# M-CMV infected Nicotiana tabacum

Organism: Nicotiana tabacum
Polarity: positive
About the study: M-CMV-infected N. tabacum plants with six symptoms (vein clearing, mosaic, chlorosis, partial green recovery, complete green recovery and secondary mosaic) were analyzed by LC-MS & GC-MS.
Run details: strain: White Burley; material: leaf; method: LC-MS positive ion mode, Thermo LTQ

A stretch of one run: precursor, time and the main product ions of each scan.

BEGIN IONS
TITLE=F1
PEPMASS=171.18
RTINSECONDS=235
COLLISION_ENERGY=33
88.90 999
71.82 112
152.99 65
152.28 29
142.18 25
111.90 16
139.07 15
124.02 13
110.96 12
89.99 12
END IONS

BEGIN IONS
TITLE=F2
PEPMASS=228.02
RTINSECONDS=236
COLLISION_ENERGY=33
210.95 999
209.05 64
159.03 30
195.00 23
191.07 12
END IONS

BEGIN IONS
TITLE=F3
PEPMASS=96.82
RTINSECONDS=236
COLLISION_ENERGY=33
95.83 999
96.88 805
END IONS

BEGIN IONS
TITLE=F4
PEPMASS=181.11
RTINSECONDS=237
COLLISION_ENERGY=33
133.95 999
133.02 655
163.06 245
134.97 180
132.22 95
162.12 50
149.04 31
161.06 27
164.16 25
END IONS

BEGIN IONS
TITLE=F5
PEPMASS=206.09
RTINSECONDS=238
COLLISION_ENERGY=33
188.91 999
187.04 51
171.09 23
169.98 20
END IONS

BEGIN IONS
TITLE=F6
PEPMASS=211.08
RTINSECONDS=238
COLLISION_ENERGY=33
192.93 999
149.08 786
177.94 418
179.02 322
191.94 236
193.95 163
165.13 139
175.13 115
150.02 86
148.45 77
END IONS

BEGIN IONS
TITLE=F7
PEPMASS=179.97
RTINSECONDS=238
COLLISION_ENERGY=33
132.91 999
163.08 786
133.98 459
131.91 297
162.21 118
161.05 75
151.15 62
94.93 53
134.94 43
148.03 39
END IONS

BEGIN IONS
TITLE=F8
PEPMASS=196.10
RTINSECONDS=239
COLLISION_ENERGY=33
150.06 999
163.88 462
163.19 160
149.14 52
177.04 32
181.77 29
178.01 25
178.99 18
133.98 14
END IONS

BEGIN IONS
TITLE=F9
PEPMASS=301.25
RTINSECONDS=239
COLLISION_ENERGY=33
133.08 999
134.06 765
271.25 80
270.27 45
283.35 12
245.09 10
END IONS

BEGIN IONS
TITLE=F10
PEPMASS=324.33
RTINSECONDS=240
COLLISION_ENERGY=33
294.26 999
190.06 490
295.28 297
293.35 114
191.17 95
172.06 70
188.87 28
306.09 26
173.02 19
305.31 17
END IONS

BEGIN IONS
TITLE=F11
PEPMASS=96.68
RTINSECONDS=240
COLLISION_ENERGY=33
96.84 999
54.91 4
79.00 1
END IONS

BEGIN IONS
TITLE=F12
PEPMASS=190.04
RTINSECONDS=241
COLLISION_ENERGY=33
172.88 999
155.12 44
END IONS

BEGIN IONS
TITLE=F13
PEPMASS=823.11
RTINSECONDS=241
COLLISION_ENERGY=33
698.34 999
659.35 772
538.36 539
536.28 481
660.41 369
627.49 357
699.48 324
789.32 269
805.65 250
790.50 248
END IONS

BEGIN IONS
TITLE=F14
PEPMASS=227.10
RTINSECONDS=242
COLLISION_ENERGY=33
195.17 999
209.06 815
180.06 261
181.10 39
179.17 29
152.12 25
208.01 19
210.10 18
158.80 15
191.32 13
END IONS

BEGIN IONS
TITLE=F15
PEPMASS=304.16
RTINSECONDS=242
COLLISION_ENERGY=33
286.84 999
199.11 177
285.32 51
110.99 14
END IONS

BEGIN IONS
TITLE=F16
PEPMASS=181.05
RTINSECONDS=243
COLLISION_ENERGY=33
133.98 999
132.97 731
162.94 291
135.09 214
132.02 65
149.05 62
162.05 57
164.11 32
161.08 27
179.04 12
END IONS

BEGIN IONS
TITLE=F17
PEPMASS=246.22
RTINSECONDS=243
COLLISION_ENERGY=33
211.09 999
229.14 476
228.45 341
227.17 31
199.95 11
END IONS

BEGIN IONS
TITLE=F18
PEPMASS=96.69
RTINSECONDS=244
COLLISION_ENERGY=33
95.80 999
96.93 675
END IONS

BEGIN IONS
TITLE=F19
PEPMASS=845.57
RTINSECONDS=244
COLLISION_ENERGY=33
813.47 999
814.45 364
722.44 188
690.48 161
691.55 77
723.49 67
650.56 34
827.63 29
812.48 23
651.61 17
END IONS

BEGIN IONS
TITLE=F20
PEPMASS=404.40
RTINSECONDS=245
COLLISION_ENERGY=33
192.14 999
386.43 928
190.13 181
368.44 159
387.56 121
164.18 92
193.23 54
174.16 40
223.12 34
305.79 31
END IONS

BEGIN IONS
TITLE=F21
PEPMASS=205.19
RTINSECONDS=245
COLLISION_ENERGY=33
187.01 999
185.96 532
170.03 268
169.11 88
148.95 84
187.99 70
174.04 22
172.97 20
172.12 15
159.04 13
END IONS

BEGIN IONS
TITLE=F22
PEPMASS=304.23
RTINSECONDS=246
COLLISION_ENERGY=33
286.84 999
199.15 155
285.25 36
111.10 20
END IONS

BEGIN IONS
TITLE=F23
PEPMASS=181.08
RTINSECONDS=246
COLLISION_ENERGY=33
163.09 999
134.04 122
132.97 84
125.04 27
134.96 27
END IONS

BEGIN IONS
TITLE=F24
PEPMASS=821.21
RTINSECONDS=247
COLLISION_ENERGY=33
659.29 999
627.33 422
803.48 292
641.58 274
789.39 74
303.24 62
583.43 54
285.33 29
476.38 17
494.22 12
END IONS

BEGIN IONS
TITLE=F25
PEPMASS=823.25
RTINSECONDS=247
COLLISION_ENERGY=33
659.25 999
660.28 434
627.47 313
803.52 270
641.53 187
628.43 156
804.49 150
642.50 88
789.32 80
303.21 60
END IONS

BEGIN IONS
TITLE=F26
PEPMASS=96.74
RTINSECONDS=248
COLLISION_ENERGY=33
96.86 999
68.99 7
END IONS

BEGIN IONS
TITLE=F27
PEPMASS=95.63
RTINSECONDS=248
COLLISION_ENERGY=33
95.82 999
67.01 3
END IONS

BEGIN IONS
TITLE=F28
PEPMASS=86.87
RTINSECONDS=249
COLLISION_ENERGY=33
86.88 999
68.83 14
END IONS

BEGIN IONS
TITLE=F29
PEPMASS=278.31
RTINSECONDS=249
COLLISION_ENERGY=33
233.07 999
234.14 182
116.98 149
90.86 140
105.01 128
155.08 108
191.04 106
179.17 24
205.20 21
192.08 16
END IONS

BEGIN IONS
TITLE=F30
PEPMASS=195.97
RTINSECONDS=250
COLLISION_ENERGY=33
163.90 999
163.09 272
178.10 87
177.19 82
134.08 61
182.03 49
135.03 48
179.09 47
187.20 25
149.02 24
END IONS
